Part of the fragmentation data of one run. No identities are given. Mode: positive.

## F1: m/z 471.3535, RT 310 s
107.0843:21 145.0974:39 278.2219:23 298.2743:22 337.1074:25 366.3049:22 412.3117:23 425.3366:35 453.3364:100 469.3316:82

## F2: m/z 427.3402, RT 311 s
117.0778:3 162.1423:4 163.1443:4 171.1158:3 299.1794:6 332.9904:4 381.3613:7 409.3040:11 425.3338:5 427.3387:100

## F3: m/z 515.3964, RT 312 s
224.0831:3 281.0553:4 301.1827:3 398.2316:3 475.1474:4 499.3753:4 501.3530:3 513.3536:17 513.3967:4 515.3906:100

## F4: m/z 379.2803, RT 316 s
85.0960:78 113.1225:72 144.9924:88 155.0561:69 224.0272:78 255.0371:75 277.2037:100 292.9430:66 308.2556:97 377.3253:63

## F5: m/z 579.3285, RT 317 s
180.9860:40 237.0515:26 244.9826:17 262.9941:100 375.1171:24 393.1340:18 449.1906:61 505.2542:47 506.2605:23 579.3364:64

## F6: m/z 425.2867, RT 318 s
123.1099:3 195.1157:4 203.1301:3 241.1989:3 263.2290:3 275.2457:6 299.1136:4 324.2454:3 407.2776:4 425.2874:100

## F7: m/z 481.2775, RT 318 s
150.0929:7 221.1163:9 285.2880:6 310.2723:7 343.2988:6 443.3557:19 461.3734:20 478.3372:16 479.3475:43 481.2751:100

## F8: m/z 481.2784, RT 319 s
255.2283:9 342.2895:11 355.0463:9 425.3454:15 443.3671:17 461.3552:22 478.2924:16 478.9459:10 479.3435:54 481.2780:100

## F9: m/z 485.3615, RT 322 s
153.1226:4 329.6685:4 397.2793:4 430.3124:5 443.3016:6 466.3959:4 475.1637:4 483.2743:7 483.3790:93 485.3643:100

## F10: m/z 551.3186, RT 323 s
155.1021:5 176.1480:4 206.1699:5 333.2164:5 361.3222:4 477.2452:6 548.0615:4 549.2987:10 549.3719:10 551.3165:100

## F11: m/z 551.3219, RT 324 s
237.1443:8 337.1048:11 451.2717:8 477.2415:14 495.2540:11 548.0567:9 549.3117:8 549.3627:11 549.4055:12 551.3250:100

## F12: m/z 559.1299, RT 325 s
225.0634:6 297.0860:4 299.0679:3 339.2750:3 355.0742:3 357.0671:7 373.1043:6 515.2529:3 557.3063:3 559.1310:100

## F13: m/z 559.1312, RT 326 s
224.0655:4 251.1243:5 299.0679:3 356.0643:4 357.0607:4 374.0951:4 374.1121:5 503.2703:4 557.4319:4 559.1311:100

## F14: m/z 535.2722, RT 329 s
335.2203:8 363.1608:10 475.2882:16 476.2986:8 493.3468:10 497.2770:12 507.2755:8 533.3483:12 533.3969:11 535.2716:100

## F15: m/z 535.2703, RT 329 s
363.1678:8 419.2354:15 475.2953:16 493.3299:11 494.3293:6 496.3538:8 497.2785:13 507.2635:8 533.3765:14 535.2712:100

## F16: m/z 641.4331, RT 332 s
209.0912:9 235.1245:8 277.1014:10 280.2357:9 605.8635:12 639.3392:11 639.3712:9 639.4144:12 639.4802:12 641.4351:100

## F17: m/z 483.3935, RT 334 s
120.9780:10 176.1380:10 227.1659:9 245.9871:11 263.0914:9 347.0168:11 467.0643:11 467.3376:10 469.3070:9 481.3645:100

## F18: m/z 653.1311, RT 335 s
108.0817:15 117.0899:10 137.1003:8 166.1322:17 176.1355:9 233.1708:9 289.2213:8 337.1039:100 338.1073:16 651.4621:11

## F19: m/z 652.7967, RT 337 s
108.0832:21 137.1036:28 157.0988:10 166.1256:11 215.1524:15 298.8782:11 337.1069:100 338.1064:20 621.4156:14 649.4408:10

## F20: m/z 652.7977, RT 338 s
117.0892:11 175.1287:15 215.1241:8 331.2025:8 337.1017:100 338.1069:20 353.0618:10 443.3562:9 649.4639:12 650.4289:8

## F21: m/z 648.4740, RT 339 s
101.0923:18 108.0814:20 115.0711:16 117.0857:50 137.1044:48 166.1281:22 175.1306:43 233.1717:23 291.2126:26 337.1047:100

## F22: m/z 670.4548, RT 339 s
177.0979:12 198.0139:9 370.7898:11 407.1945:10 666.4797:10 667.4624:32 667.7888:100 668.1249:43 668.7742:14 670.4566:77

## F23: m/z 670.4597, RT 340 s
186.1264:14 244.1640:11 667.1077:18 667.2084:12 667.4625:61 667.5252:17 667.7898:93 668.1258:82 668.4662:25 670.4628:100

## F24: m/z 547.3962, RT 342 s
207.0976:100 282.1451:64 298.3455:27 363.2909:34 393.2540:48 411.3600:38 419.2348:27 487.3778:29 525.4110:41 545.3940:29

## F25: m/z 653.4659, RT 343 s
115.0724:11 137.1021:14 175.1272:13 195.1439:11 244.1672:11 337.1039:100 338.1055:10 355.0680:15 505.3377:14 651.4661:18

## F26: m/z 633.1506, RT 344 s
355.0640:4 357.0710:4 358.0830:3 371.0942:4 372.1026:4 373.0998:9 374.0938:3 448.1209:2 631.4553:3 633.1497:100

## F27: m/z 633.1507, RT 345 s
223.0650:5 297.0862:5 299.0594:5 355.0616:7 356.0712:7 357.0677:7 372.1014:8 373.0862:7 631.4576:6 633.1498:100

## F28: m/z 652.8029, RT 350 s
117.0863:29 166.1264:16 175.1312:32 186.1199:16 215.1420:20 233.1741:20 244.1634:13 337.1064:100 447.2822:14 649.4329:15

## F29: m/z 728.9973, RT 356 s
108.0864:11 157.1006:12 176.1347:9 337.1029:11 414.2928:9 724.2899:9 726.0157:14 727.0701:10 727.4929:26 728.9993:100

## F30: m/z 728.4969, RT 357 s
108.0822:12 156.0927:9 186.1230:9 206.1368:9 338.1385:9 389.2414:11 694.3375:9 721.7418:9 726.0280:16 728.4956:100

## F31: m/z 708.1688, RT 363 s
171.0912:5 223.0958:8 356.0722:6 373.0960:11 375.1013:5 429.0942:6 448.1050:6 538.9123:5 706.1230:5 708.1665:100

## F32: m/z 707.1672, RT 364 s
223.0634:5 355.0682:9 357.0573:6 365.1292:4 371.1018:13 372.0995:6 373.0980:7 431.0874:6 447.1154:11 707.1699:100

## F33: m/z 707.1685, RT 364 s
223.0594:15 224.0653:6 299.0591:6 355.0681:14 356.0736:7 357.0727:7 371.1002:9 373.1027:11 445.1212:8 707.1682:100

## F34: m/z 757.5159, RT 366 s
136.0449:7 302.2098:7 337.1102:11 491.1109:7 522.4186:8 563.3663:6 570.2365:5 755.5610:9 755.9726:7 757.5215:100

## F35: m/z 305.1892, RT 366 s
116.9715:29 139.9878:65 141.9746:74 145.1009:45 171.9737:100 173.9717:93 192.8787:38 200.0332:28 228.1806:32 252.9066:37

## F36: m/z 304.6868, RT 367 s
126.9581:27 128.9645:29 139.9884:28 171.9445:30 171.9761:100 217.1992:27 251.9054:27 265.9044:37 282.8889:29 282.9190:55

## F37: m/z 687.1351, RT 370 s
175.1298:7 176.1220:8 273.1914:9 401.2126:8 409.2592:11 447.3033:7 493.9487:8 532.3268:8 685.4733:9 687.1360:100

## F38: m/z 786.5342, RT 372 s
87.0408:11 302.2150:17 363.0672:8 365.1437:10 783.5234:12 783.6045:9 783.9139:13 784.0541:18 784.5254:11 786.5360:100

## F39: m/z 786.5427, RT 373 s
273.1910:8 300.7361:6 331.2204:7 347.2561:8 673.7613:7 784.0651:7 784.2048:8 784.5529:10 784.5947:15 786.5393:100

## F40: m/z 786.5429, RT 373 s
117.0872:11 157.1017:7 276.0189:7 534.9098:7 563.3799:11 679.4483:6 680.4736:8 784.0703:13 784.5682:6 786.5378:100

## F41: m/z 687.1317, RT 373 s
117.0864:42 175.1321:19 233.1735:17 292.2204:12 337.1239:12 684.7811:11 685.4262:14 685.4984:13 685.5281:10 687.1358:100

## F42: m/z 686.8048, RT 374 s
101.0904:10 108.0801:37 117.0848:22 137.1068:11 157.1239:11 175.1288:10 204.1459:11 291.2214:16 685.1976:10 686.7989:100

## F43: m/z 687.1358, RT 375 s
99.0761:8 117.0877:30 155.0752:8 175.1275:14 195.1454:14 233.1776:11 291.2169:13 685.3601:8 685.4252:24 687.1349:100

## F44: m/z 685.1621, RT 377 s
87.0401:55 88.0407:39 99.0764:100 101.0918:37 117.0846:60 175.0804:38 204.1497:47 224.1940:37 290.8423:44 502.3492:42

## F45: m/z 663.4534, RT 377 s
108.0829:25 117.0884:50 137.1025:21 166.1213:23 175.1309:43 233.1740:24 495.2646:27 551.3318:24 607.3934:40 663.4586:100

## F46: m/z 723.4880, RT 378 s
439.2036:11 495.2666:25 551.3204:22 552.3303:10 607.3871:22 608.3966:16 663.4557:100 664.4616:52 665.4603:11 685.4376:31

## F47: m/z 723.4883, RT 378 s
175.1309:11 495.2623:34 496.2741:23 551.3262:63 552.3315:15 607.3837:79 663.4570:95 664.4568:100 665.4506:23 685.4368:67

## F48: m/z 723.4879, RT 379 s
439.1992:12 495.2627:36 496.2672:11 551.3333:36 552.3357:17 607.3908:41 608.3984:24 663.4558:100 664.4565:58 685.4364:44

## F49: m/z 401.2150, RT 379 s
115.9566:17 117.9561:35 291.9555:11 352.6794:100 353.1791:21 353.6793:14 368.0012:26 368.9971:20 377.9990:14 389.7015:13

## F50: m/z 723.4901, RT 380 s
495.2674:19 551.3295:38 552.3335:16 607.3906:39 608.3961:20 663.4526:100 664.4562:46 665.4607:13 685.4351:33 686.4382:10

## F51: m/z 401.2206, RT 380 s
115.9575:26 352.6757:100 353.1805:35 353.6743:43 357.9881:13 367.9994:13 377.9986:27 388.0060:13 389.7118:29 390.7032:20

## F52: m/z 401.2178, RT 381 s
163.0708:24 352.6761:100 353.1820:27 353.6804:30 354.1753:19 358.0002:18 367.9973:16 378.0016:37 387.0106:15 399.3064:23

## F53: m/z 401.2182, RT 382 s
344.6635:11 352.6779:100 353.1790:24 353.6785:30 360.1908:16 367.9940:18 378.0011:39 378.9926:10 389.7140:23 399.3144:13

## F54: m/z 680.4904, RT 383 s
337.0948:32 365.1337:44 409.2678:25 447.2961:29 495.2668:28 607.3931:58 608.3836:52 663.4539:100 664.4516:68 665.4564:25

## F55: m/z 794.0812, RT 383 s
117.0872:56 137.1012:24 175.1340:18 195.1503:18 233.1743:100 262.1925:32 291.2182:32 349.2584:19 599.4366:18 756.3570:19

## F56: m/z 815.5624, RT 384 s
155.0447:9 157.1013:7 175.0920:9 415.0367:9 505.3260:10 773.3842:7 775.9167:7 813.5793:7 813.6115:8 815.5638:100

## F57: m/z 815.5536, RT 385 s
108.0888:30 301.0733:32 355.0720:66 356.0724:51 371.1011:100 429.0886:34 430.1409:31 445.1295:72 551.3379:28 813.5969:42

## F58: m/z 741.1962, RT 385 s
239.0923:19 299.0615:100 300.0612:25 355.0699:20 359.0314:23 415.0369:16 429.0904:35 503.1078:60 504.1104:22 505.1035:17

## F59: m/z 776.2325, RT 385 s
223.0623:44 285.0077:24 297.0794:22 299.0614:37 355.0716:79 359.0269:40 371.0998:100 372.0984:37 429.0863:28 445.1208:26

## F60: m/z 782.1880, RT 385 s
299.0647:17 355.0782:15 356.0770:28 357.0695:24 371.0983:24 372.1009:22 373.0952:17 374.0995:16 446.1221:19 782.1888:100

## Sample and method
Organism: Homo sapiens
Mass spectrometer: maXis
Sample: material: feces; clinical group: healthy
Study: DrugMetabolism
